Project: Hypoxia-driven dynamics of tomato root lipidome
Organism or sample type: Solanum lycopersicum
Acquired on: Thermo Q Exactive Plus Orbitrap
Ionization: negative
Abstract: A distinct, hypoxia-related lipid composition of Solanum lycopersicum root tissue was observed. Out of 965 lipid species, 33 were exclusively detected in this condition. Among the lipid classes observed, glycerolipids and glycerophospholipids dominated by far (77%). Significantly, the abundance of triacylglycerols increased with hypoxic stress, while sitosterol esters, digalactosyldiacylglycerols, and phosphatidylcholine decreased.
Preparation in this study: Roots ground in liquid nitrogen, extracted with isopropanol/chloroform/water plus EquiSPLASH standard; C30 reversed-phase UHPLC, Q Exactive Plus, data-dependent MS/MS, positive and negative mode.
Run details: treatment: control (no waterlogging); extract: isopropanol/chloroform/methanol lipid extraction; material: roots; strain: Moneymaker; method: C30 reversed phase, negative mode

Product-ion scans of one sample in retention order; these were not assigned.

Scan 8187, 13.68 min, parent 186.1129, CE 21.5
125.096|50;
141.904|5;
142.094|5;
142.897|10;
143.071|4;
158.892|20;
170.001|3;
186.113|100

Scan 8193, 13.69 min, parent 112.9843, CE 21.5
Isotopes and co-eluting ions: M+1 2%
68.994|100;
70.904|1;
112.984|10

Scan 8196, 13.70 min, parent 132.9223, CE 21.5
100.932|8;
115.919|100;
116.920|5;
132.922|19

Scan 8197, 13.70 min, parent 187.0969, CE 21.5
59.012|3;
70.097|16;
113.925|3;
115.987|2;
125.059|3;
125.096|53;
126.099|2;
142.897|9;
143.898|10;
146.856|2;
158.892|16;
159.893|19;
169.087|3;
187.097|100

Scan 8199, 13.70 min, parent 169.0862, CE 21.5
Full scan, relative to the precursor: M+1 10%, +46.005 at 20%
69.033|6;
70.052|12;
70.057|27;
71.049|6;
97.065|5;
123.117|4;
125.060|16;
125.096|100;
169.086|41

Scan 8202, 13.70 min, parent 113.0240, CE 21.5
59.049|1;
68.994|100

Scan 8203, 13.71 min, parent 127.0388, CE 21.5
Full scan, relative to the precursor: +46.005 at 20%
70.029|100;
78.952|11;
83.049|20;
127.039|29

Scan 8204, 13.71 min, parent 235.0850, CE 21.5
89.924|14;
90.932|39;
96.971|12;
102.932|36;
103.919|15;
108.007|14;
128.984|31;
145.016|100;
146.959|46;
158.043|13;
173.011|19;
176.025|16;
202.939|16;
212.249|12

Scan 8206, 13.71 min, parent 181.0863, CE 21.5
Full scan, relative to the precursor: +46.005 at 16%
92.992|11;
112.984|22;
136.982|100;
137.060|26;
139.075|33;
164.889|44;
171.016|10;
181.086|82

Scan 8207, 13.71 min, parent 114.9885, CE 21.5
68.994|13;
71.042|1;
71.048|4;
71.051|2;
97.930|11;
99.924|100;
114.988|2

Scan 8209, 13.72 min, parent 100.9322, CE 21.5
83.929|1;
100.932|100

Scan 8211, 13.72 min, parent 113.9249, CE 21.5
59.049|1;
68.994|41;
69.998|36;
97.930|11;
113.925|100

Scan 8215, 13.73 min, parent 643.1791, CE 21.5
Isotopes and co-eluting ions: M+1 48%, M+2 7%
100.932|19;
115.919|49;
158.974|100;
201.772|2;
430.825|2

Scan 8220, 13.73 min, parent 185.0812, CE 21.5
73.893|8;
99.925|10;
125.096|19;
140.899|74;
141.091|80;
156.894|100;
185.081|58

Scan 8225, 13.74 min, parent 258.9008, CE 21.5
99.924|4;
200.858|100

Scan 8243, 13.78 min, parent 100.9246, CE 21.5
70.046|10;
100.925|100

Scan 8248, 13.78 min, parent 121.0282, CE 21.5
81.876|2;
82.871|2;
94.029|4;
121.028|100

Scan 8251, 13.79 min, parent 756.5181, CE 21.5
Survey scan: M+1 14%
71.029|3;
84.060|6;
183.040|3;
269.249|25;
279.233|80;
281.326|3;
293.146|3;
293.246|5;
405.242|6;
444.515|3;
494.285|6;
549.392|3;
702.652|3;
756.518|100

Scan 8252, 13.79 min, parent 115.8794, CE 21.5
69.465|34;
99.924|100

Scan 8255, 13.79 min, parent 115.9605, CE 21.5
99.924|100

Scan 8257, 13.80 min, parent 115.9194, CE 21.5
99.924|10;
115.919|100

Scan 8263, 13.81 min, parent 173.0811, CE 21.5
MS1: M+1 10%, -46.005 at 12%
59.012|10;
70.022|35;
70.026|7;
99.924|14;
100.932|5;
111.080|54;
115.919|18;
116.927|19;
127.111|7;
129.055|4;
129.091|8;
173.081|100

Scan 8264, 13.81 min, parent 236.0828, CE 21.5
87.924|11;
91.930|22;
103.919|19;
174.009|15;
176.024|62;
178.040|100;
214.231|7;
236.082|19

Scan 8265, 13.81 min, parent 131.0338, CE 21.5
59.012|6;
62.029|5;
70.991|21;
85.064|16;
87.044|41;
99.924|24;
113.925|100;
131.034|19

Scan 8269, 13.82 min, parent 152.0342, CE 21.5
70.902|39;
91.930|19;
96.926|8;
104.143|7;
152.034|100

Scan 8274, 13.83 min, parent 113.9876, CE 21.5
68.994|100;
69.998|90;
81.072|3;
95.953|3;
97.930|17;
113.988|18

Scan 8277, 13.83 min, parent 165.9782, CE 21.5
91.956|2;
165.978|100

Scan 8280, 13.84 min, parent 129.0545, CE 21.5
52.068|33;
64.077|27;
84.984|100;
85.028|89;
99.925|44;
101.023|40;
129.054|40

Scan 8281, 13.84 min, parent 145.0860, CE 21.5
83.049|6;
99.080|3;
99.924|4;
100.932|41;
101.059|7;
101.932|3;
115.919|100;
116.920|11;
116.927|5;
145.086|4

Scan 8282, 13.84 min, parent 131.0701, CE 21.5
69.877|8;
85.064|26;
87.044|54;
99.924|24;
113.925|100;
131.070|42

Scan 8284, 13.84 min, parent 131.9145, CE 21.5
68.021|2;
70.935|3;
70.939|6;
94.891|2;
99.924|7;
100.932|7;
111.961|2;
115.919|100

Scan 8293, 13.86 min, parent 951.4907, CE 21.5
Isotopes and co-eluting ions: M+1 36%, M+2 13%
66.880|3;
75.071|2;
90.932|11;
91.930|15;
102.932|4;
104.060|3;
146.922|34;
147.920|23;
148.938|4;
149.936|100;
192.928|24;
193.926|67;
308.070|3;
377.859|3

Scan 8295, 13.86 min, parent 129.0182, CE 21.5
71.048|83;
71.052|83;
84.984|100;
85.028|75;
101.023|28;
116.106|38;
129.018|53

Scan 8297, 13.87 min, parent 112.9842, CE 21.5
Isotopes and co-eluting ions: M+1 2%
59.049|1;
68.994|100;
112.984|9

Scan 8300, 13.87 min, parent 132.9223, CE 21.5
100.932|7;
115.919|100;
116.919|3;
132.922|20

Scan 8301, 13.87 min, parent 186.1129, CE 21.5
76.907|4;
125.096|55;
142.897|7;
158.893|9;
186.113|100

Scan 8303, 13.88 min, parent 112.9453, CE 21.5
59.049|1;
68.994|100

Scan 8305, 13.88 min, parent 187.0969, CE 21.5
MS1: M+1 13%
53.020|2;
53.022|2;
83.028|2;
106.976|2;
125.096|46;
142.897|4;
143.071|2;
143.898|6;
158.892|7;
159.893|7;
187.097|100

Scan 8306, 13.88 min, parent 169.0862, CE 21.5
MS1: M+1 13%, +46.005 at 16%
97.065|11;
125.060|7;
125.096|100;
169.086|41

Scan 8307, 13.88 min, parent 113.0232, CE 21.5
59.049|1;
68.994|100;
70.030|2

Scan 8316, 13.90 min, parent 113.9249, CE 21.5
59.049|4;
68.994|90;
69.998|77;
80.033|3;
87.861|3;
91.036|4;
97.930|13;
113.925|100

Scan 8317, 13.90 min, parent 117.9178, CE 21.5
71.048|10;
71.052|7;
80.051|3;
99.924|100;
100.924|14;
101.923|4;
117.918|34

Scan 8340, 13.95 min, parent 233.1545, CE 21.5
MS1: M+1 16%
63.015|1;
88.866|1;
233.154|100

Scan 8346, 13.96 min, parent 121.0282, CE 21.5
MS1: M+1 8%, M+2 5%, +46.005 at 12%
70.239|30;
94.028|5;
95.816|4;
115.287|4;
121.028|100

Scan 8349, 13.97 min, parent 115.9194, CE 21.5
99.924|12;
115.919|100

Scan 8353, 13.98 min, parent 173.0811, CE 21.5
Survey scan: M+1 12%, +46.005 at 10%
59.012|6;
111.080|56;
115.919|6;
129.091|5;
173.081|100

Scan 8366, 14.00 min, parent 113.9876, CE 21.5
68.994|100;
69.998|89;
97.930|19;
108.882|5;
113.988|16

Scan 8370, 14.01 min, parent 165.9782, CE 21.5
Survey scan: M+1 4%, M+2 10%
53.169|2;
54.877|2;
57.379|3;
70.504|8;
70.508|7;
70.694|2;
86.207|2;
165.978|100

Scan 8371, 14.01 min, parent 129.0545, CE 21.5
70.023|100;
70.027|17;
85.028|34;
129.054|15

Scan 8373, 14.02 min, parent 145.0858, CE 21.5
71.040|2;
71.048|7;
71.052|5;
83.049|12;
99.080|6;
99.924|6;
100.932|33;
101.060|12;
101.933|4;
115.919|100;
116.919|11;
116.927|4;
127.040|2;
145.086|4

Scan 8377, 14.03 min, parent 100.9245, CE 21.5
52.998|4;
71.044|6;
71.050|18;
71.053|10;
100.925|100

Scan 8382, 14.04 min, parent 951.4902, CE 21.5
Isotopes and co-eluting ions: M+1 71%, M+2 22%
70.022|25;
90.932|13;
91.930|12;
102.932|5;
120.834|2;
146.922|36;
147.920|23;
148.938|7;
149.936|100;
192.928|30;
193.926|83;
203.041|2;
339.096|3

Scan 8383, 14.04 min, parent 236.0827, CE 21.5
52.996|10;
91.930|26;
103.919|28;
145.930|16;
174.009|30;
176.024|97;
178.040|100;
208.988|12;
236.083|19

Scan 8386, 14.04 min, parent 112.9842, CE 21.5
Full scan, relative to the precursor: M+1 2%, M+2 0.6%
59.049|2;
68.994|100;
112.984|9

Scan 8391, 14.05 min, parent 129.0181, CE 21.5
66.901|31;
84.983|27;
85.028|100;
99.924|31;
101.023|33;
129.018|63

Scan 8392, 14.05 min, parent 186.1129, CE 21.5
71.048|13;
71.052|11;
86.009|4;
125.096|51;
142.897|10;
158.892|12;
186.113|100

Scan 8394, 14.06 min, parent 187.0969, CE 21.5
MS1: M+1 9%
125.096|46;
126.099|2;
142.897|5;
143.899|3;
158.892|9;
159.893|10;
169.086|2;
187.097|100

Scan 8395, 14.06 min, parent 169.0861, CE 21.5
52.995|6;
71.049|5;
97.065|8;
125.059|7;
125.096|100;
139.022|5;
169.086|44

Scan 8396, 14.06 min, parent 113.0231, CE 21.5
59.049|2;
68.994|100

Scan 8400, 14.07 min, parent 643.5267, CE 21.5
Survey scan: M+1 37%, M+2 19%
59.017|3;
68.994|11;
71.049|4;
71.053|7;
71.056|3;
112.984|100;
350.179|3;
389.042|3;
392.381|3;
401.774|3;
519.032|3;
591.233|3

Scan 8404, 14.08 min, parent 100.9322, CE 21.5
99.924|31;
100.903|1;
100.925|25;
100.932|100;
101.023|1

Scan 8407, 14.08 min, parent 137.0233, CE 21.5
59.070|13;
93.033|94;
100.070|14;
137.023|100

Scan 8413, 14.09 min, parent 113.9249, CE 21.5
52.040|3;
59.049|3;
68.994|83;
69.998|73;
97.930|14;
113.925|100

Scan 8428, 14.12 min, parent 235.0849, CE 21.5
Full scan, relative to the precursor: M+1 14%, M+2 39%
90.932|60;
102.932|30;
103.919|33;
145.015|100;
146.959|59;
198.134|25

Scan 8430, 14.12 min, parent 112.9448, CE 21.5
59.049|1;
68.994|100

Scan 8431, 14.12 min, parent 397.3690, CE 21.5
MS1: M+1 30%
71.043|1;
71.049|6;
71.053|5;
71.056|2;
88.863|2;
251.860|2;
347.061|2;
367.154|2;
370.326|2;
397.369|100

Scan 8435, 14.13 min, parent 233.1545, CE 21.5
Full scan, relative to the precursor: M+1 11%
84.060|1;
233.154|100

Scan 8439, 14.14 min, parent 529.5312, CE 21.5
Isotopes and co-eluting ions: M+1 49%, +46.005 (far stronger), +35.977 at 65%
223.207|2;
240.233|5;
241.217|3;
244.266|4;
266.249|14;
270.282|5;
282.244|3;
305.319|1;
481.513|1;
497.506|2;
499.523|6;
529.533|100

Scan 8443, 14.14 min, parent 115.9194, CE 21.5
99.924|11;
115.919|100

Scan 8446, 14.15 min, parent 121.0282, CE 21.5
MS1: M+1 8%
69.513|3;
70.239|24;
94.028|5;
121.028|100

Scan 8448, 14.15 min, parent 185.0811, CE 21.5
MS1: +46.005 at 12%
125.095|24;
140.899|47;
141.091|100;
156.894|74;
185.081|76

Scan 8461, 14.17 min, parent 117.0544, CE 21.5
73.028|7;
99.924|100;
100.925|13

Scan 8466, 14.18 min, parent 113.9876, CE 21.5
57.033|3;
59.049|3;
59.953|2;
63.978|2;
68.994|100;
69.998|96;
97.930|18;
97.936|4;
113.988|17

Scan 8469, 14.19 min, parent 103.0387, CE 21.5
57.033|54;
59.049|8;
68.882|100;
92.945|4;
100.924|5;
103.039|16

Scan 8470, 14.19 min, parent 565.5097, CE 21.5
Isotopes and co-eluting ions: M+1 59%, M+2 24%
65.085|82;
71.094|77;
332.243|92;
476.223|100;
493.875|94

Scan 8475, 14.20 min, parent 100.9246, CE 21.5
70.055|17;
100.925|100

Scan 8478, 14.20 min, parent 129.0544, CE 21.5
70.024|100;
85.028|24;
99.924|27;
122.876|10;
127.102|10;
129.055|19

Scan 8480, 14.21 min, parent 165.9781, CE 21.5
85.988|2;
165.978|100

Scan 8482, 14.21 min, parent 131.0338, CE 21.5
53.913|7;
85.064|17;
87.044|40;
98.937|13;
99.924|33;
113.925|100;
127.904|8;
131.034|32

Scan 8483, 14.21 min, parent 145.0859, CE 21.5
83.049|5;
99.080|2;
99.924|4;
100.932|39;
101.059|5;
101.932|5;
115.919|100;
116.919|10;
116.927|4;
132.923|1;
145.086|4

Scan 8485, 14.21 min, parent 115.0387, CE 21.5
68.994|28;
97.930|13;
99.924|100

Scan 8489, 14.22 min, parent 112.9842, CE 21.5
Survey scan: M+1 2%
59.049|1;
68.867|3;
68.872|3;
68.994|100;
112.984|10

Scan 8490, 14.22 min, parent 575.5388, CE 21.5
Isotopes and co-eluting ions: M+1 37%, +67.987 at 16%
266.249|2;
499.523|1;
529.533|100

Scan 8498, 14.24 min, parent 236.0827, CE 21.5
50.949|8;
77.092|8;
91.930|25;
103.919|28;
145.930|10;
174.009|27;
176.025|64;
178.040|100;
182.120|7;
190.928|9;
236.084|16

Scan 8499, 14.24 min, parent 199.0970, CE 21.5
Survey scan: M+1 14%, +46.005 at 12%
52.997|16;
96.925|36;
110.942|42;
137.095|33;
146.096|19;
155.107|86;
156.894|55;
199.097|100

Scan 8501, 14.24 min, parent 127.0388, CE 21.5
62.017|11;
70.056|100;
83.049|39;
127.039|26

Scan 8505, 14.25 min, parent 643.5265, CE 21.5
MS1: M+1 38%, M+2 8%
68.994|13;
112.984|100;
158.975|1

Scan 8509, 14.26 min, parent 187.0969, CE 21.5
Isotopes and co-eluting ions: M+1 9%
60.006|2;
100.940|2;
123.896|2;
125.096|46;
142.897|4;
143.898|5;
158.892|6;
159.893|10;
169.086|2;
187.097|100

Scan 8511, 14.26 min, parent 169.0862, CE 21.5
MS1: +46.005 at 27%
69.034|5;
71.049|5;
97.065|6;
125.059|12;
125.096|100;
169.086|51

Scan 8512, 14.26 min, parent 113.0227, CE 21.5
59.049|1;
68.994|100

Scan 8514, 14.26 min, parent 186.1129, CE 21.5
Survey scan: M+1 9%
73.886|3;
93.095|3;
125.096|54;
142.897|6;
158.892|7;
170.012|3;
176.039|3;
186.113|100
